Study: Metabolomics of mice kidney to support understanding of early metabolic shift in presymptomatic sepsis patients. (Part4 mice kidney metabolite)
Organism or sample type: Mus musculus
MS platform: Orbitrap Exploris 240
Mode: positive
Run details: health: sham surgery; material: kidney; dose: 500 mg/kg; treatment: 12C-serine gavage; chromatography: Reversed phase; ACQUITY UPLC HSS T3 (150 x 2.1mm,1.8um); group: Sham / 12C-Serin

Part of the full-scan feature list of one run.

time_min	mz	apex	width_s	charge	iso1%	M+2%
6.48	722.806	3.3e5	3	-	-	-
6.48	359.229	2.9e5	5	-	-	-
6.48	496.274	2.8e5	3	-	-	-
6.49	450.761	2.0e6	3	2	49	-
6.49	267.168	1.3e6	3	-	-	-
6.49	249.127	1.1e6	3	-	-	-
6.49	573.817	1.0e6	3	2	70	-
6.49	258.170	8.0e5	3	-	-	-
6.49	430.263	6.8e5	3	-	-	-
6.49	117.070	6.6e5	4	-	-	-
6.49	298.116	6.5e5	3	-	-	-
6.49	841.423	6.1e5	3	3	131	-
6.49	649.870	5.3e5	3	2	86	-
6.49	334.179	4.7e5	8	-	-	-
6.49	205.083	4.7e5	3	-	-	-
6.49	812.482	4.4e5	3	2	86	-
6.49	595.999	3.4e5	3	-	-	-
6.49	681.324	2.2e5	3	-	-	-
6.49	769.405	2.0e5	3	-	-	-
6.49	356.161	1.9e5	9	-	-	-
6.50	285.124	6.8e5	2	-	-	-
6.50	839.004	6.7e5	3	2	85	-
6.50	625.844	5.6e5	4	2	65	-
6.50	420.757	5.0e5	2	-	-	-
6.50	567.000	3.9e5	3	-	-	-
6.50	752.439	3.6e5	3	2	93	-
6.50	489.310	3.5e5	3	-	-	-
6.50	552.637	3.1e5	3	-	-	-
6.50	417.565	3.1e5	3	-	-	-
6.50	766.399	2.7e5	3	2	114	-
6.50	828.452	2.3e5	3	-	-	-
6.51	616.331	1.3e6	3	1	51	-
6.51	683.855	1.0e6	3	2	91	-
6.51	822.776	8.2e5	3	3	156	-
6.51	492.818	7.7e5	3	-	-	-
6.51	317.147	6.5e5	3	-	-	-
6.51	660.025	5.0e5	3	3	109	-
6.51	790.662	4.4e5	3	2	54	-
6.51	808.420	4.3e5	3	-	-	-
6.51	781.485	3.8e5	3	-	-	-
